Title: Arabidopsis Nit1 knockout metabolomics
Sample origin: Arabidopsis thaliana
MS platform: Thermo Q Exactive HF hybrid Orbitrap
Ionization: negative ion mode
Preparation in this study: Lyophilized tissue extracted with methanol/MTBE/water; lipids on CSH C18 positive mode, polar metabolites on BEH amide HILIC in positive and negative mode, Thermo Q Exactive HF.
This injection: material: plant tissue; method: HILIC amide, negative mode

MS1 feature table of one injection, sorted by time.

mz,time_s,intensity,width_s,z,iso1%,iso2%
91.002,283,2.0e6,4,-,-,-
115.069,283,1.4e6,3,-,-,-
113.990,283,5.3e5,4,-,-,-
322.078,283,5.0e5,5,-,-,-
272.026,283,4.4e5,3,-,-,-
254.091,283,4.1e5,3,-,-,-
163.024,283,4.1e5,31,-,-,-
284.078,283,3.1e5,3,-,-,-
237.040,284,1.5e6,3,1,15,-
281.088,284,9.8e5,7,-,-,-
72.992,284,6.8e5,16,-,-,-
330.083,284,6.6e5,7,-,-,-
521.203,284,5.4e5,5,-,-,-
414.104,284,4.8e5,5,-,-,-
305.088,284,4.1e5,4,-,-,-
154.998,284,2.3e5,5,-,-,-
253.995,284,2.3e5,6,-,-,-
100.003,284,9.4e5,8,-,-,-
130.050,284,9.2e5,5,-,-,-
228.084,284,2.7e5,3,-,-,-
347.098,284,2.4e5,5,-,-,-
304.068,285,1.3e6,14,-,-,-
367.063,285,3.8e5,4,-,-,-
430.121,285,3.3e5,5,-,-,-
279.039,285,2.6e5,5,-,-,-
545.131,285,2.6e5,6,-,-,-
173.052,285,2.3e5,9,-,-,-
85.028,286,2.6e6,3,-,-,-
71.013,286,3.0e6,10,-,-,-
195.033,286,3.3e5,5,-,-,-
165.076,286,2.6e5,5,-,-,-
222.077,287,1.1e6,6,1,12,-
74.990,287,5.4e5,5,-,-,-
243.062,287,3.6e6,5,1,10,-
91.002,287,1.9e6,7,-,-,-
289.068,287,1.3e6,5,1,10,-
83.013,287,1.0e6,5,-,-,-
306.058,287,7.2e5,6,-,-,-
312.095,287,5.5e5,5,1,7,-
164.001,287,3.6e5,5,-,-,-
345.119,287,3.4e5,6,1,26,-
245.078,287,3.1e5,4,-,-,-
197.056,288,6.1e5,4,-,-,-
119.027,288,3.0e5,4,-,-,-
190.928,288,2.8e5,24,-,-,-
642.205,288,2.7e5,4,1,33,-
291.083,288,2.4e5,4,-,-,-
356.029,288,2.3e5,5,-,-,-
625.215,288,7.7e5,4,1,25,12
179.055,288,5.3e5,7,-,-,-
327.130,289,3.2e5,6,-,-,-
101.023,290,1.1e6,7,-,-,-
149.045,290,2.9e5,7,-,-,-
133.049,290,5.8e5,10,-,-,-
379.125,290,5.2e5,5,1,23,-
321.083,290,2.9e5,5,-,-,-
331.104,290,2.3e5,6,-,-,-
145.013,291,1.9e6,8,-,-,-
276.036,291,2.6e5,12,-,-,-
339.093,292,1.4e6,8,-,-,-
444.137,292,5.0e5,2,1,24,-
179.038,292,4.7e5,8,1,6,-
325.078,292,3.7e5,9,1,15,-
371.065,292,2.3e5,8,-,-,-
385.151,292,2.7e6,4,1,20,4
83.013,292,8.9e5,6,1,5,-
158.045,292,3.1e5,13,-,-,-
159.029,292,2.7e5,11,-,-,-
161.081,292,2.6e5,11,-,-,-
353.108,292,2.4e5,10,-,-,-
115.002,293,7.1e5,2,-,-,-
100.003,293,7.1e5,4,-,-,-
228.083,293,4.6e5,5,-,-,-
143.001,293,4.6e5,2,-,-,-
87.007,293,4.2e5,6,-,-,-
335.135,293,3.6e5,4,1,10,-
433.208,293,2.5e5,9,-,-,-
85.028,293,2.1e6,5,-,-,-
311.135,293,1.9e6,5,1,14,-
105.018,293,2.3e5,10,-,-,-
132.867,294,4.9e5,5,-,-,-
614.174,294,2.7e5,6,-,-,-
134.864,295,4.0e5,5,-,-,-
326.071,295,2.7e5,5,-,-,-
212.075,295,3.8e6,128,-,-,-
91.002,295,2.0e6,7,-,-,-
429.068,296,2.6e6,4,1,18,5
71.013,296,2.5e6,6,-,-,-
115.002,296,2.3e6,4,-,-,-
352.104,296,8.6e5,9,-,-,-
100.932,296,5.4e5,3,-,-,-
469.081,297,7.1e5,3,1,22,-
139.050,297,4.7e5,5,-,-,-
122.032,297,1.3e6,3,1,9,-
189.003,298,2.4e6,3,1,6,-
89.023,298,1.9e6,4,1,3,-
165.076,298,7.9e5,4,1,6,-
640.153,298,7.6e5,4,1,32,5
101.023,298,7.0e5,5,-,-,-
161.008,298,6.6e5,4,-,-,-
740.134,298,5.8e5,2,1,36,-
623.163,298,5.4e5,2,1,30,-
351.981,298,2.3e5,3,-,-,-
613.134,298,2.3e5,3,-,-,-
117.018,298,1.8e6,4,1,5,-
324.945,298,1.0e6,2,1,10,16
430.121,298,5.5e5,2,-,-,-
372.007,298,4.8e5,4,-,-,-
341.996,298,4.0e5,4,-,-,-
162.967,298,3.2e5,6,-,-,-
381.031,298,2.5e5,4,-,-,-
321.100,298,2.5e5,4,-,-,-
88.499,298,2.3e5,4,-,-,-
117.978,299,2.4e5,4,-,-,-
335.986,300,3.0e6,3,1,10,8
103.002,300,2.2e6,7,-,-,-
145.013,300,1.0e6,10,-,-,-
291.072,300,8.8e5,4,1,8,-
173.045,300,5.5e5,6,-,-,-
309.119,300,3.0e5,6,-,-,-
417.109,300,2.9e5,4,-,-,-
395.193,300,2.5e5,6,-,-,-
103.003,301,1.1e6,2,-,-,-
625.215,301,6.0e5,3,1,24,-
119.027,301,4.9e5,3,-,-,-
556.066,301,3.0e5,2,-,-,-
322.811,301,2.9e5,2,-,-,-
119.030,301,2.6e5,2,-,-,-
197.807,302,1.7e6,2,-,-,-
195.810,302,1.3e6,2,-,-,-
199.804,302,7.7e5,2,-,-,-
100.932,302,5.3e5,10,-,-,-
353.858,302,5.1e5,2,-,-,-
351.861,302,5.1e5,2,-,-,-
315.885,302,4.7e5,2,-,-,-
162.838,302,4.4e5,2,-,-,-
160.841,302,4.3e5,2,-,-,-
324.808,302,3.2e5,2,-,-,-
317.882,302,2.7e5,2,-,-,-
121.028,302,1.6e6,2,-,-,-
132.867,302,8.3e5,3,-,-,-
224.023,302,5.5e5,10,-,-,-
91.002,303,2.0e6,13,-,-,-
115.002,303,5.7e5,14,-,-,-
121.028,303,1.3e6,2,-,-,-
100.003,303,4.6e5,14,-,-,-
551.178,304,2.5e6,3,1,28,8
614.174,304,5.5e5,3,1,26,-
83.013,304,5.1e5,13,-,-,-
367.063,304,3.7e5,4,1,12,-
355.104,304,3.0e5,5,-,-,-
228.083,304,2.2e5,4,-,-,-
87.007,304,6.3e5,4,-,-,-
156.066,304,5.7e5,2,-,-,-
581.188,305,4.7e5,5,1,40,-
184.061,305,3.2e5,6,-,-,-
433.208,305,2.8e5,7,-,-,-
399.170,305,2.8e6,5,1,17,4
103.002,305,2.4e6,4,-,-,-
132.867,305,1.5e6,6,-,-,-
381.115,305,1.4e6,4,1,14,-
277.020,305,1.3e6,4,1,10,-
85.028,305,1.2e6,5,-,-,-
134.864,305,1.0e6,6,-,-,-
354.096,305,6.9e5,4,-,-,-
101.023,305,6.5e5,6,1,5,-
379.125,305,4.9e5,6,-,-,-
242.015,305,4.8e5,11,-,-,-
146.965,305,4.6e5,4,-,-,-
422.131,305,4.5e5,3,1,19,-
416.160,305,4.3e5,4,1,14,-
136.862,305,4.1e5,6,-,-,-
224.005,305,4.1e5,11,-,-,-
272.026,305,2.4e5,14,-,-,-
75.007,306,1.3e6,3,-,-,-
156.066,306,1.6e6,4,1,9,-
114.055,306,4.2e5,5,-,-,-
514.166,306,2.9e5,3,1,34,-
640.153,307,1.9e6,4,1,28,8
318.119,307,1.3e6,5,1,16,-
613.134,307,4.8e5,3,1,29,26
681.168,307,2.3e5,4,1,40,-
623.163,307,4.5e5,3,1,26,-
85.028,308,1.0e6,5,-,-,-
406.136,308,3.5e5,3,1,23,-
71.013,308,1.2e6,10,-,-,-
96.959,308,4.3e5,1,-,-,-
297.119,309,3.5e6,4,1,12,2
261.025,309,1.0e6,5,1,11,-
281.070,309,2.5e5,5,-,-,-
112.987,309,1.7e6,4,-,-,-
100.932,309,5.6e5,2,-,-,-
319.031,309,5.2e5,4,1,14,-
241.899,309,4.9e5,12,-,-,-
165.076,309,3.4e5,10,-,-,-
101.023,310,5.4e5,11,-,-,-
115.523,310,3.6e5,3,-,-,-
96.959,310,3.0e6,5,-,-,-
195.810,310,2.0e6,3,-,-,-
542.051,310,8.5e5,2,1,14,-
351.861,310,7.6e5,9,1,9,95
421.165,311,4.6e5,4,1,24,-
216.877,312,4.8e5,20,-,-,-
239.077,312,1.6e6,5,1,11,-
87.007,312,2.0e6,4,-,-,-
301.020,313,2.2e6,5,1,12,1
487.125,313,1.3e6,4,1,23,6
457.208,313,4.8e5,3,1,25,-
311.135,313,4.6e5,7,-,-,-
209.066,313,3.1e5,5,-,-,-
355.855,313,2.3e5,9,-,-,-
214.880,314,1.6e6,18,-,-,-
187.860,315,2.4e6,15,-,-,-
197.807,315,2.3e6,2,-,-,-
111.008,315,1.6e6,13,-,-,-
189.857,315,1.6e6,15,-,-,-
160.841,315,1.3e6,10,-,-,-
199.804,315,1.1e6,2,-,-,-
315.885,315,1.1e6,4,1,8,52
395.192,315,9.1e5,5,-,-,-
322.093,315,7.6e5,4,1,18,-
100.932,315,6.6e5,6,-,-,-
335.099,315,5.5e5,4,1,16,-
189.003,315,4.4e5,5,-,-,-
164.835,315,4.3e5,9,-,-,-
438.983,315,4.0e5,4,-,-,-
421.042,315,3.5e5,3,-,-,-
141.867,315,2.9e5,14,-,-,-
311.099,315,2.7e5,4,-,-,-
440.981,315,2.6e5,3,-,-,-
201.801,315,2.6e5,2,-,-,-
561.026,315,2.4e5,8,-,-,-
297.119,315,3.9e6,4,1,11,2
162.838,315,1.2e6,11,-,-,-
134.894,315,3.8e5,5,-,-,-
557.021,316,3.9e6,3,1,21,12
119.266,316,1.7e6,3,-,-,-
119.269,316,9.3e5,3,-,-,-
315.012,316,7.3e5,3,1,6,-
241.002,316,6.0e5,3,-,-,-
95.951,316,5.1e5,3,-,-,-
446.046,316,4.7e5,3,1,30,-
98.955,316,3.2e5,3,-,-,-
119.517,316,3.2e5,3,-,-,-
379.943,316,3.1e5,3,-,-,-
474.080,316,2.6e5,3,-,-,-
299.985,317,2.3e6,3,1,8,7
129.018,317,1.8e6,2,-,-,-
320.959,317,4.9e5,3,-,-,-
169.040,317,3.4e5,3,-,-,-
194.927,317,2.8e5,4,-,-,-
575.033,317,2.6e5,2,-,-,-
223.028,317,3.1e5,3,-,-,-
96.959,318,2.3e6,3,-,-,-
475.146,318,2.9e5,6,1,18,-
191.854,318,2.6e5,15,-,-,-
185.017,318,2.4e5,5,-,-,-
302.088,318,6.1e5,3,1,11,-
71.013,319,7.5e5,3,-,-,-
129.018,319,2.6e6,9,-,-,-
112.987,319,1.2e6,11,-,-,-
347.026,319,6.6e5,8,-,-,-
85.028,319,6.0e5,7,-,-,-
96.959,320,1.6e6,2,-,-,-
554.347,320,1.4e6,2,1,30,5
132.867,320,6.8e5,3,-,-,-
91.002,321,1.9e6,10,-,-,-
327.109,321,8.0e5,3,1,15,-
145.013,321,5.5e5,9,-,-,-
574.037,321,3.9e5,2,1,35,-
123.520,321,3.1e5,2,-,-,-
447.188,321,2.8e5,4,1,21,-
243.899,321,2.7e5,7,-,-,-
481.121,322,9.6e5,3,1,24,8
365.036,322,2.4e5,8,-,-,-
292.083,322,4.2e5,3,1,18,-
132.867,323,9.4e5,4,-,-,-
71.012,323,7.0e5,22,-,-,-
475.172,323,3.2e5,3,1,22,-
311.135,323,2.9e5,5,1,7,-
325.114,323,9.6e5,4,1,15,-
146.965,323,4.9e5,2,-,-,-
133.013,323,4.4e5,2,-,-,-
400.074,323,2.8e5,4,1,17,-
162.939,323,2.3e5,2,-,-,-
97.039,324,2.4e5,3,-,-,-
194.049,324,3.9e5,3,-,-,-
492.104,325,7.5e5,2,1,18,15
100.932,325,5.2e5,3,-,-,-
363.074,325,2.3e5,2,-,-,-
207.029,326,2.5e6,3,1,9,-
441.143,326,3.6e5,3,1,24,-
91.002,326,1.9e6,7,-,-,-
338.952,326,3.0e5,7,-,-,-
499.915,326,2.3e5,3,-,-,-
132.867,327,8.4e5,4,-,-,-
115.002,328,8.9e5,12,-,-,-
560.021,328,9.0e5,3,-,-,-
120.016,328,7.5e5,3,-,-,-
385.154,328,5.0e5,4,-,-,-
120.019,328,3.9e5,3,-,-,-
419.029,328,3.1e5,3,-,-,-
84.768,329,1.7e6,5,-,-,-
115.002,329,1.5e6,4,1,4,-
307.084,329,1.4e6,4,1,8,-
179.071,329,1.0e6,6,1,11,-
149.023,329,1.0e6,6,1,9,-
84.769,329,8.8e5,5,-,-,-
164.047,329,7.2e5,5,1,12,-
438.998,329,6.5e5,5,-,-,-
437.040,329,6.3e5,3,-,-,-
248.080,329,5.0e5,6,2,31,-
306.088,329,3.7e5,3,-,-,-
497.168,329,3.3e5,6,1,27,-
85.019,329,2.9e5,5,-,-,-
679.152,329,2.4e5,3,-,-,-
151.025,329,1.5e6,4,-,-,-
531.099,329,4.5e5,6,1,21,-
119.034,329,3.1e5,14,-,-,-
502.015,330,2.5e5,2,-,-,-
96.959,331,3.6e6,3,-,-,-
514.019,331,2.1e6,2,1,17,16
108.515,331,9.9e5,4,-,-,-
319.094,331,8.4e5,3,1,15,-
108.518,331,4.9e5,4,-,-,-
438.054,331,3.0e5,4,-,-,-
869.133,331,2.6e5,2,-,-,-
134.894,331,3.0e5,4,-,-,-
100.932,332,7.5e5,11,-,-,-
97.003,333,3.7e6,3,1,3,-
158.033,333,8.4e5,4,-,-,-
140.009,333,7.2e5,3,-,-,-
315.081,333,4.4e5,3,-,-,-
282.062,333,2.8e5,3,-,-,-
220.032,333,9.0e5,3,-,-,-
101.023,333,5.9e5,10,-,-,-
193.013,333,5.5e5,3,-,-,-
645.258,333,5.0e5,3,1,39,-
287.077,333,4.7e5,4,-,-,-
89.023,333,3.7e5,15,-,-,-
353.037,333,3.3e5,3,-,-,-
225.024,333,3.2e5,3,-,-,-
72.992,333,2.3e5,5,-,-,-
87.007,333,2.3e5,15,-,-,-
250.072,334,2.6e6,2,1,14,-
116.927,334,6.3e5,5,-,-,-
237.040,334,4.1e5,7,-,-,-
372.115,334,4.0e5,3,-,-,-
457.208,334,2.6e5,4,1,18,-
221.066,334,2.5e5,2,-,-,-
478.088,334,2.4e5,2,-,-,-
267.072,334,2.4e5,2,-,-,-
325.114,334,2.3e5,6,-,-,-
350.073,334,2.3e5,3,-,-,-
97.003,334,1.8e6,2,1,6,-
405.177,334,1.0e6,2,1,21,-
338.089,334,4.0e5,4,-,-,-
319.067,335,2.5e6,4,1,13,2
111.008,335,9.5e5,9,1,8,-
91.002,335,2.0e6,8,-,-,-
129.018,336,2.5e6,11,1,7,-
99.008,336,1.9e6,9,-,-,-
146.965,336,6.7e5,6,-,-,-
315.109,336,4.9e5,4,1,12,-
378.104,336,3.9e5,3,1,16,-
365.124,336,3.0e5,5,1,16,-
162.939,336,2.7e5,7,-,-,-
338.147,336,2.7e5,4,-,-,-
435.056,336,5.9e5,3,-,-,-
440.024,336,2.6e5,6,1,24,-
387.166,336,2.2e5,8,-,-,-
356.084,337,1.6e6,4,1,11,3
133.049,337,3.1e5,6,-,-,-
329.065,337,3.0e5,4,1,9,29
275.152,337,1.5e6,4,1,13,-
111.008,337,1.0e6,3,-,-,-
339.092,337,9.3e5,7,1,15,3
326.109,337,5.6e5,3,1,21,-
115.002,337,5.6e5,6,-,-,-
299.090,337,5.1e5,4,1,11,30
241.899,337,3.2e5,6,-,-,-
293.088,337,2.9e5,4,1,9,-
132.867,338,8.3e5,7,-,-,-
112.987,338,7.4e5,10,1,7,-
192.033,338,5.9e5,7,1,15,-
134.864,338,5.7e5,9,-,-,-
347.026,338,3.6e5,9,-,-,-
100.932,338,4.9e5,3,-,-,-
136.862,338,2.7e5,9,-,-,-
489.152,338,1.4e6,3,1,25,-
214.880,338,7.3e5,7,-,-,-
187.860,338,7.0e5,7,-,-,-
405.177,338,5.6e5,3,1,20,-
351.166,338,4.7e5,3,1,15,-
209.066,338,3.5e5,5,1,10,-
197.807,338,2.8e5,6,-,-,-
189.857,339,4.5e5,7,-,-,-
227.999,339,5.8e5,12,-,-,-
418.031,339,2.6e5,3,-,-,-
228.993,340,2.5e6,13,-,-,-
